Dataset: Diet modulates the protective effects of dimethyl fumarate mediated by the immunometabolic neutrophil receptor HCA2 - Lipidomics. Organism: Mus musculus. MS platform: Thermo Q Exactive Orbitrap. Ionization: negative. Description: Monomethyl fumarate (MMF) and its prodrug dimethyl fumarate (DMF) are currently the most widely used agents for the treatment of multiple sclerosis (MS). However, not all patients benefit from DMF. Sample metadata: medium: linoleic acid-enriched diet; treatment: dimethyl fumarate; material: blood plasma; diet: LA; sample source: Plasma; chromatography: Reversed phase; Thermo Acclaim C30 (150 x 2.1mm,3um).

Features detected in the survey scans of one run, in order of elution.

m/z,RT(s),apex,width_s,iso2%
568.841,1221,5.5e4,33,-
1107.910,1221,5.3e4,30,-
500.853,1221,3.8e4,33,-
978.852,1224,6.5e5,11,-
928.837,1224,3.5e5,22,-
1120.937,1224,3.2e5,11,-
918.808,1224,1.3e5,22,33
970.825,1224,1.0e5,22,-
1110.909,1224,9.7e4,11,39
1188.924,1224,9.3e4,11,-
969.828,1224,8.1e4,17,-
903.822,1224,5.8e4,20,-
1054.784,1224,5.7e4,76,-
1068.798,1224,4.6e4,76,-
1137.929,1224,4.3e4,11,-
593.589,1224,4.2e4,75,-
952.837,1227,1.9e5,17,-
864.838,1227,8.4e4,82,33
945.828,1227,7.5e4,20,-
944.820,1227,5.9e4,17,-
972.866,1227,5.0e4,51,-
807.882,1227,4.5e4,25,-
704.819,1227,4.4e4,77,-
1401.979,1227,3.9e4,17,-
1122.769,1227,3.7e4,22,-
1094.921,1230,3.0e5,11,-
954.851,1230,2.1e5,14,-
796.848,1230,9.4e4,25,-
1015.835,1230,9.3e4,11,-
876.802,1230,8.6e4,22,-
1162.909,1230,8.4e4,11,-
1024.858,1230,5.4e4,22,-
1427.995,1230,4.7e4,25,-
1108.913,1230,4.3e4,25,-
973.052,1230,4.0e4,25,-
1189.911,1232,2.5e5,20,-
1257.896,1232,1.7e5,17,32
1393.871,1232,1.1e5,14,33
1325.882,1232,1.1e5,14,32
1461.859,1232,9.5e4,14,32
820.895,1232,6.7e4,81,-
837.079,1232,6.3e4,135,-
1529.846,1232,6.1e4,14,-
1367.855,1232,5.7e4,19,35
1597.833,1232,5.6e4,11,-
990.853,1232,4.0e4,9,-
772.805,1232,3.9e4,25,-
1666.825,1232,3.7e4,11,-
1121.923,1235,8.4e5,25,27
561.562,1235,1.8e5,11,-
1163.895,1235,1.5e5,25,39
1231.880,1235,8.5e4,22,-
1299.867,1235,6.5e4,19,33
998.876,1235,6.5e4,14,25
1435.840,1235,5.0e4,14,-
1503.829,1235,4.0e4,14,-
922.846,1235,3.8e4,14,-
1095.908,1238,5.7e5,25,27
429.151,1238,9.5e4,60,-
948.862,1238,6.9e4,17,-
1033.846,1238,6.5e4,11,-
974.875,1238,5.5e4,19,-
731.693,1238,4.8e4,11,-
361.163,1241,8.0e5,41,-
293.176,1241,1.8e5,82,-
966.850,1241,1.8e5,14,-
1069.889,1241,8.4e4,19,23
393.172,1241,3.5e4,57,-
1403.993,1244,3.9e4,22,39
916.835,1244,3.8e4,22,-
1053.886,1246,2.4e5,11,29
1004.865,1246,8.4e4,13,-
943.856,1246,4.6e4,41,-
956.866,1249,3.7e5,19,-
930.850,1249,3.4e5,16,-
1430.010,1249,7.2e4,16,-
946.838,1249,4.8e4,57,-
588.898,1251,9.2e5,16,-
980.866,1251,5.7e5,14,26
656.886,1251,4.8e5,14,-
904.835,1251,1.6e5,14,30
339.201,1251,1.2e5,417,-
497.139,1251,1.1e5,55,-
970.835,1251,7.3e4,14,51
537.900,1251,7.2e4,14,-
564.937,1251,6.4e4,16,-
632.924,1251,6.3e4,14,-
1456.024,1251,5.4e4,22,-
769.088,1251,5.3e4,14,-
684.917,1251,5.3e4,16,-
379.157,1251,5.0e4,55,-
920.819,1251,4.5e4,16,-
997.861,1251,4.0e4,8,-
326.188,1251,3.9e4,266,-
780.877,1251,3.7e4,14,-
724.873,1254,3.0e5,14,-
670.901,1254,2.3e5,14,-
578.869,1254,2.1e5,14,-
1109.921,1254,1.6e5,22,-
646.857,1254,1.5e5,14,-
